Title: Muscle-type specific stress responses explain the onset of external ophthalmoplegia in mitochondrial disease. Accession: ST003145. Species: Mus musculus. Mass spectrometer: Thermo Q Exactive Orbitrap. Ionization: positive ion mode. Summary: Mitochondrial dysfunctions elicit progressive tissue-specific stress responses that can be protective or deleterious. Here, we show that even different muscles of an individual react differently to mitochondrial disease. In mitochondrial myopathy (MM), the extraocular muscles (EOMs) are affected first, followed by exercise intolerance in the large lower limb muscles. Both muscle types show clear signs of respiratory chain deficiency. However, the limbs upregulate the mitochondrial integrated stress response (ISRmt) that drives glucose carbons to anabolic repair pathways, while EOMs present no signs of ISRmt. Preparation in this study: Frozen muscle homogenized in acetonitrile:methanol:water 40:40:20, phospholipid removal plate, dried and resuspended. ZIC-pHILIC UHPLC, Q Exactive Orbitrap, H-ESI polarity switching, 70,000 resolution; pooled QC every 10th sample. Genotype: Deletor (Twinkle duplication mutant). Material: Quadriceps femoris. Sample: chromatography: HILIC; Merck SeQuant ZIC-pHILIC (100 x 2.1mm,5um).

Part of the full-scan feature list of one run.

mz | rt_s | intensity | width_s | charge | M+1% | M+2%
130.086 | 491 | 1.6e7 | 12 | 1 | 7 | -
273.048 | 491 | 7.9e6 | 10 | 1 | 9 | 7
250.051 | 491 | 6.1e6 | 62 | 1 | 8 | 8
190.013 | 491 | 5.0e6 | 12 | 1 | 5 | 5
152.057 | 491 | 3.6e6 | 13 | 1 | 8 | -
83.060 | 493 | 3.3e6 | 5 | - | - | -
224.128 | 495 | 3.2e6 | 23 | - | - | -
94.930 | 498 | 3.3e7 | 16 | - | - | -
160.097 | 499 | 1.2e7 | 5 | - | - | -
83.060 | 501 | 3.3e6 | 11 | - | - | -
116.071 | 503 | 5.5e7 | 4 | - | - | -
170.093 | 503 | 2.0e7 | 11 | 1 | 7 | -
160.097 | 504 | 2.3e7 | 9 | 1 | 7 | -
96.928 | 505 | 5.6e6 | 21 | - | - | -
83.060 | 505 | 3.8e6 | 16 | - | - | -
176.875 | 508 | 1.5e8 | 60 | 1 | 1 | 22
70.065 | 508 | 3.0e7 | 8 | 1 | 6 | -
150.089 | 508 | 5.0e6 | 5 | 2 | 10 | -
117.074 | 509 | 2.8e7 | 12 | 1 | 2 | -
116.071 | 511 | 5.0e8 | 8 | 1 | 0 | -
70.065 | 512 | 3.6e7 | 6 | 1 | 5 | -
116.066 | 513 | 3.6e6 | 12 | - | - | -
267.137 | 514 | 1.1e7 | 12 | 1 | 10 | 4
70.065 | 515 | 2.6e7 | 8 | - | - | -
96.928 | 515 | 6.5e6 | 12 | - | - | -
229.155 | 519 | 2.2e8 | 12 | 1 | 11 | 1
316.786 | 519 | 5.0e6 | 48 | 1 | 3 | 17
284.099 | 521 | 4.7e6 | 10 | 1 | 13 | -
136.076 | 522 | 5.6e6 | 5 | - | - | -
322.055 | 522 | 5.2e6 | 10 | 1 | 11 | 8
104.071 | 522 | 4.6e6 | 10 | 1 | 7 | -
588.111 | 522 | 3.7e6 | 10 | 1 | 22 | -
96.928 | 523 | 7.9e6 | 27 | - | - | -
130.159 | 523 | 3.5e6 | 17 | - | - | -
182.081 | 525 | 5.0e7 | 10 | 1 | 10 | -
250.051 | 525 | 6.8e6 | 10 | 1 | 8 | 7
165.055 | 525 | 6.2e6 | 10 | 1 | 12 | -
143.082 | 525 | 3.5e6 | 8 | 1 | 7 | -
161.092 | 526 | 3.9e6 | 7 | - | - | -
257.993 | 526 | 3.8e6 | 12 | - | - | -
295.949 | 527 | 7.7e6 | 10 | 1 | 10 | 22
314.788 | 528 | 1.5e7 | 48 | 1 | 4 | -
232.842 | 528 | 1.4e7 | 49 | - | - | -
276.832 | 528 | 1.0e7 | 45 | - | - | -
234.840 | 528 | 4.9e6 | 40 | - | - | -
338.832 | 528 | 3.8e6 | 43 | - | - | -
162.105 | 529 | 1.3e7 | 14 | - | - | -
162.106 | 529 | 1.2e7 | 15 | - | - | -
163.110 | 529 | 6.1e6 | 15 | - | - | -
162.103 | 529 | 5.1e6 | 10 | - | - | -
94.930 | 530 | 5.4e7 | 23 | - | - | -
278.830 | 530 | 4.0e6 | 42 | - | - | -
162.112 | 532 | 1.6e9 | 14 | 1 | 8 | 1
476.744 | 532 | 5.2e6 | 40 | - | - | -
414.744 | 532 | 4.7e6 | 28 | - | - | -
59.073 | 532 | 4.3e6 | 14 | - | - | -
160.140 | 533 | 1.7e7 | 12 | - | - | -
58.065 | 533 | 1.5e7 | 8 | 1 | 3 | -
200.068 | 533 | 3.1e6 | 10 | - | - | -
376.788 | 534 | 9.8e6 | 38 | - | - | -
162.122 | 534 | 4.9e6 | 10 | - | - | -
59.073 | 534 | 4.2e6 | 5 | - | - | -
60.081 | 534 | 3.9e6 | 8 | - | - | -
162.124 | 534 | 3.6e6 | 10 | - | - | -
138.920 | 534 | 3.2e6 | 39 | - | - | -
160.133 | 535 | 2.0e9 | 13 | 1 | 8 | -
112.896 | 535 | 4.5e6 | 5 | - | - | -
162.100 | 535 | 3.5e6 | 5 | - | - | -
378.786 | 535 | 3.3e6 | 38 | - | - | -
146.118 | 536 | 6.1e7 | 6 | 1 | 8 | -
58.065 | 536 | 9.9e6 | 7 | - | - | -
162.107 | 536 | 9.7e6 | 12 | - | - | -
161.130 | 536 | 8.3e6 | 12 | 1 | 15 | -
146.118 | 540 | 6.2e7 | 7 | 1 | 8 | -
350.764 | 540 | 3.2e6 | 17 | - | - | -
279.145 | 541 | 4.8e6 | 15 | 1 | 13 | -
250.808 | 542 | 5.5e6 | 23 | - | - | -
252.806 | 542 | 3.1e6 | 26 | - | - | -
175.108 | 543 | 1.8e7 | 8 | 1 | 8 | -
213.064 | 543 | 3.9e6 | 8 | - | - | -
357.213 | 545 | 4.0e7 | 13 | 1 | 16 | -
244.792 | 547 | 3.7e6 | 19 | - | - | -
262.129 | 548 | 1.2e7 | 12 | 1 | 11 | 2
168.862 | 548 | 5.6e6 | 23 | - | - | -
141.582 | 548 | 5.2e6 | 5 | - | - | -
225.117 | 548 | 3.8e6 | 9 | 2 | 18 | -
385.129 | 548 | 3.6e6 | 12 | 1 | 16 | 5
171.113 | 548 | 3.2e6 | 20 | - | - | -
74.097 | 550 | 5.0e6 | 16 | 1 | 5 | -
104.071 | 550 | 4.6e6 | 17 | - | - | -
83.060 | 550 | 4.4e6 | 37 | - | - | -
79.990 | 550 | 4.0e6 | 29 | - | - | -
112.896 | 551 | 3.8e7 | 15 | - | - | -
114.893 | 551 | 1.3e7 | 14 | - | - | -
118.086 | 551 | 7.4e6 | 21 | - | - | -
186.828 | 551 | 5.3e6 | 13 | - | - | -
188.826 | 551 | 4.2e6 | 12 | - | - | -
262.758 | 552 | 4.7e6 | 12 | - | - | -
242.795 | 552 | 4.1e6 | 19 | - | - | -
336.691 | 552 | 3.8e6 | 11 | - | - | -
260.761 | 552 | 3.8e6 | 12 | - | - | -
121.068 | 557 | 3.4e7 | 3 | - | - | -
248.113 | 557 | 6.6e6 | 9 | 1 | 13 | -
250.051 | 557 | 5.8e6 | 8 | 1 | 9 | 7
390.974 | 558 | 5.1e6 | 7 | - | - | -
276.832 | 559 | 5.1e6 | 9 | - | - | -
376.788 | 559 | 3.4e6 | 8 | - | - | -
454.953 | 562 | 3.6e6 | 19 | - | - | -
354.997 | 563 | 1.1e7 | 17 | 1 | 11 | 24
416.998 | 563 | 6.9e6 | 16 | - | - | -
516.954 | 563 | 3.5e6 | 17 | 1 | 17 | 32
317.041 | 564 | 5.8e7 | 17 | - | - | -
212.103 | 564 | 5.3e7 | 20 | 1 | 10 | -
170.093 | 564 | 2.8e7 | 20 | - | - | -
241.113 | 564 | 8.3e6 | 13 | - | - | -
319.039 | 564 | 8.1e6 | 17 | - | - | -
176.128 | 564 | 5.1e6 | 12 | 1 | 12 | -
241.029 | 564 | 3.7e6 | 16 | 2 | 24 | -
224.103 | 564 | 3.7e6 | 16 | - | - | -
596.122 | 564 | 3.5e6 | 13 | - | - | -
83.060 | 564 | 3.4e6 | 10 | - | - | -
241.110 | 564 | 3.3e6 | 9 | - | - | -
241.153 | 564 | 3.1e6 | 15 | - | - | -
597.118 | 564 | 3.0e6 | 13 | - | - | -
121.068 | 565 | 9.8e7 | 19 | - | - | -
96.068 | 565 | 4.2e6 | 7 | - | - | -
241.032 | 565 | 3.0e6 | 16 | - | - | -
285.119 | 566 | 1.0e8 | 10 | 1 | 12 | 1
121.570 | 566 | 1.1e7 | 20 | - | - | -
241.130 | 568 | 2.0e9 | 16 | 1 | 11 | 1
279.086 | 568 | 1.4e8 | 15 | 1 | 10 | 7
481.252 | 568 | 3.0e7 | 8 | 1 | 25 | 3
242.127 | 568 | 2.7e7 | 15 | - | - | -
519.208 | 568 | 2.4e7 | 10 | 1 | 27 | 9
557.164 | 568 | 2.0e7 | 10 | 1 | 25 | 19
197.140 | 568 | 5.8e6 | 17 | - | - | -
595.120 | 569 | 1.3e7 | 13 | - | - | -
168.113 | 569 | 5.4e6 | 19 | - | - | -
323.075 | 569 | 4.8e6 | 15 | 1 | 20 | -
318.045 | 570 | 5.9e6 | 17 | - | - | -
241.150 | 570 | 3.7e6 | 16 | - | - | -
276.192 | 573 | 3.0e7 | 10 | 1 | 18 | -
90.055 | 573 | 3.5e6 | 10 | - | - | -
212.095 | 576 | 1.8e7 | 26 | 1 | 8 | 5
138.600 | 576 | 3.7e6 | 7 | - | - | -
120.066 | 577 | 6.2e7 | 12 | - | - | -
74.060 | 577 | 6.8e6 | 7 | - | - | -
233.933 | 577 | 6.5e6 | 10 | - | - | -
195.977 | 577 | 6.3e6 | 9 | - | - | -
276.832 | 577 | 6.1e6 | 16 | - | - | -
102.055 | 577 | 6.0e6 | 10 | 1 | 5 | -
176.875 | 582 | 1.0e8 | 15 | 1 | 1 | 21
232.842 | 582 | 8.1e6 | 15 | - | - | -
314.788 | 582 | 8.0e6 | 13 | 1 | 3 | 35
250.051 | 582 | 7.8e6 | 15 | - | - | -
256.093 | 582 | 6.3e6 | 8 | 1 | 14 | -
96.928 | 582 | 5.3e6 | 9 | - | - | -
376.788 | 582 | 3.9e6 | 14 | - | - | -
94.930 | 583 | 3.7e7 | 19 | - | - | -
60.081 | 585 | 4.2e6 | 6 | - | - | -
339.846 | 586 | 4.4e6 | 5 | - | - | -
74.097 | 586 | 3.6e6 | 19 | - | - | -
296.066 | 587 | 7.5e7 | 7 | 1 | 8 | 7
201.934 | 587 | 4.8e7 | 7 | 1 | 2 | 12
257.900 | 587 | 1.1e7 | 6 | - | - | -
364.904 | 589 | 9.6e6 | 6 | - | - | -
326.948 | 589 | 5.1e6 | 7 | - | - | -
258.122 | 589 | 3.1e6 | 9 | - | - | -
451.963 | 590 | 7.0e6 | 9 | 1 | 8 | 26
184.073 | 590 | 3.0e6 | 9 | - | - | -
258.110 | 591 | 5.5e8 | 9 | 1 | 8 | 1
108.011 | 591 | 4.1e6 | 5 | - | - | -
576.978 | 591 | 3.1e6 | 9 | 1 | 26 | 29
163.978 | 592 | 5.5e7 | 12 | 1 | 2 | 6
414.007 | 592 | 1.6e7 | 10 | 1 | 8 | 21
255.145 | 592 | 3.9e6 | 7 | 1 | 9 | -
132.066 | 593 | 5.7e6 | 5 | - | - | -
128.018 | 594 | 3.0e7 | 16 | - | - | -
539.022 | 594 | 1.5e7 | 10 | 1 | 12 | 22
167.049 | 594 | 9.4e6 | 16 | - | - | -
108.011 | 594 | 6.0e6 | 12 | - | - | -
664.036 | 594 | 3.8e6 | 10 | 1 | 32 | 32
251.037 | 595 | 1.2e8 | 13 | 1 | 4 | 9
143.049 | 595 | 2.0e7 | 15 | - | - | -
626.081 | 595 | 9.9e6 | 9 | 1 | 16 | 22
518.093 | 595 | 8.7e6 | 9 | 1 | 11 | 15
393.078 | 595 | 5.1e6 | 10 | - | - | -
126.027 | 595 | 4.0e6 | 15 | - | - | -
376.051 | 597 | 3.2e7 | 10 | 1 | 8 | 12
501.066 | 597 | 2.3e7 | 10 | 1 | 10 | 17
127.025 | 597 | 1.4e7 | 17 | - | - | -
132.034 | 598 | 3.2e6 | 9 | - | - | -
133.074 | 599 | 5.5e7 | 6 | - | - | -
127.021 | 599 | 5.1e6 | 16 | - | - | -
545.077 | 599 | 3.0e6 | 8 | - | - | -
126.022 | 600 | 6.6e8 | 14 | 1 | 0 | 1
132.070 | 600 | 1.8e7 | 8 | - | - | -
132.085 | 600 | 1.7e7 | 6 | - | - | -
261.145 | 600 | 3.3e6 | 10 | - | - | -
132.071 | 601 | 3.8e7 | 8 | - | - | -
